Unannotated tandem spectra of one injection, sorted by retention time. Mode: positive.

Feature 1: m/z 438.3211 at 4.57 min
123.1184 5
149.1329 4
151.1470 4
195.1368 7
298.1993 46
299.2051 7
338.2319 100
339.2351 24
340.2395 4
438.3225 57

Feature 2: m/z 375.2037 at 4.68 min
121.0496 3
134.0578 3
135.0654 7
202.1059 3
313.2044 3
331.2137 3
373.1851 10
375.2036 100

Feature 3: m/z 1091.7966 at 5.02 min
86.0987 17
120.0815 100
129.1037 17
213.0882 17
258.1444 74
270.1083 17
426.2343 20
567.2040 62
683.3721 18
812.4195 22

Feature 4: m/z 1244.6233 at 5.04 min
120.0812 40
258.1437 65
270.1079 26
355.1245 22
385.1338 22
426.2335 20
549.1932 21
567.2047 100
568.2073 30
698.2466 25

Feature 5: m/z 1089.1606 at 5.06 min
120.0812 100
129.1017 22
258.1438 60
270.1086 20
355.1238 21
426.2350 21
549.1929 18
567.2050 58
568.2104 16
812.4130 25

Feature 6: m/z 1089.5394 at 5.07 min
120.0813 100
136.0748 15
258.1436 62
270.1097 17
385.1338 20
426.2336 21
549.2012 16
567.2061 55
698.2403 16
812.4153 23

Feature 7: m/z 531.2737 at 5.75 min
119.0859 100
120.0896 12
133.0653 13
135.0806 5
263.1271 10

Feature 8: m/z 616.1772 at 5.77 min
498.1484 1
540.0085 1
555.1655 2
557.1638 30
558.1664 12
559.1687 3
614.1818 7
616.1772 100

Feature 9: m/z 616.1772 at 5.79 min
498.1495 1
555.1679 2
557.1632 32
558.1663 12
559.1702 3
614.1821 7
616.1772 100

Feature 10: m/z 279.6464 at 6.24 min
104.1081 31
112.9919 20
124.9995 19
149.0208 19
154.9436 20
172.9511 24
184.0734 100
190.9612 21
198.9689 32
216.9760 33

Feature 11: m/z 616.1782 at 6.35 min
184.0744 7
393.9666 4
477.9857 7
539.9998 8
557.1598 28
558.0125 8
558.1656 13
572.1470 6
614.1835 10
616.1760 100

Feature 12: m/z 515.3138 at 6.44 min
86.0984 8
104.1079 47
146.9819 17
184.0728 5
313.2730 26
459.2476 100
460.2527 14
478.3275 7
515.3127 4

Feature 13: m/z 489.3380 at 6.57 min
104.1088 7
155.0106 4
184.0738 8
210.9650 3
314.2713 7
419.1773 11
420.1964 3
437.1831 5
489.3393 100

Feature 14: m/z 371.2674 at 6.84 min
122.0958 53
162.9455 48
175.1323 47
180.9504 48
198.9655 61
216.9762 58
264.2701 84
311.9431 45
368.2587 53
369.2614 100

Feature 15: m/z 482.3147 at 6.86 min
244.0840 4
283.2623 100
284.2662 20
341.3047 14
342.3054 3
482.3126 5

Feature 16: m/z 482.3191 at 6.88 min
244.0836 3
283.2621 100
284.2658 21
285.2740 4
341.3047 41
342.3076 10
482.3144 4

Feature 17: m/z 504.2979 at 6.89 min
102.0919 8
104.1095 6
120.9678 8
164.0086 8
184.0716 7
283.2630 100
284.2657 22
341.3050 15
380.3133 7
504.2970 24

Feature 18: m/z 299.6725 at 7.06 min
104.1077 54
112.9907 35
130.9998 23
136.9305 25
149.0132 21
154.9437 27
180.9585 21
184.0727 100
198.9665 38
216.9779 44

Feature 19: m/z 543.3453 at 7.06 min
86.0986 4
104.1077 39
146.9818 20
341.3036 22
342.3075 3
487.2790 100
488.2819 18
506.3622 4
543.3442 3

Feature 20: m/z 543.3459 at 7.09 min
86.0967 4
104.1075 42
146.9820 23
341.3047 22
443.2609 3
487.2795 100
488.2840 15

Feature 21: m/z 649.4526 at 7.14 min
184.0724 34
185.0747 2
646.3957 3
647.1982 3
647.7014 2
649.4504 100

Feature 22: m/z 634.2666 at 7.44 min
142.9377 7
184.0713 8
204.0297 12
311.2936 100
312.2974 28
364.2621 4
368.3502 13
510.2820 34
511.2903 10
634.2661 38

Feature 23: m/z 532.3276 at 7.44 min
102.0928 12
184.0718 6
311.2915 100
312.2953 28
408.3446 8
532.3265 50

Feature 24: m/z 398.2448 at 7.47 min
124.9969 4
172.9524 4
184.0720 9
255.9991 6
264.2680 6
311.1884 6
329.2002 3
337.2041 14
396.2272 4
398.2448 100

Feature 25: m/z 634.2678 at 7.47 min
184.0724 12
204.0284 21
311.2938 100
312.2934 22
364.2576 8
368.3538 16
493.3934 5
510.2815 50
511.2808 9
634.2675 38

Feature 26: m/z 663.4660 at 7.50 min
184.0721 11
311.2931 3
368.3435 1
532.3297 1
663.4651 100

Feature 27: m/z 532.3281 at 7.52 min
102.0923 11
311.2935 100
312.2968 24
408.3445 8
532.3282 34

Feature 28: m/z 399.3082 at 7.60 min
175.0123 1
184.0718 3
217.1002 1
256.0021 1
274.0149 1
331.2195 1
337.2054 2
399.3086 100

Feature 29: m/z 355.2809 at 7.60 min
124.9991 4
184.0723 25
185.0728 5
264.2682 9
265.2733 5
317.1758 3
335.1910 5
355.2809 100

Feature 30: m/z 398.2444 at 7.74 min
136.9285 8
184.0729 17
255.9977 14
311.2898 24
337.2032 28
396.2832 11
398.2449 100

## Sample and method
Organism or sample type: Mus musculus
Instrument: impact
Preparation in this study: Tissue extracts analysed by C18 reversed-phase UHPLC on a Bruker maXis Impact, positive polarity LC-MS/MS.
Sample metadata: treatment: GBS colonization; method: C18 RP-UHPLC positive maXis Impact; material: cervix
Tags: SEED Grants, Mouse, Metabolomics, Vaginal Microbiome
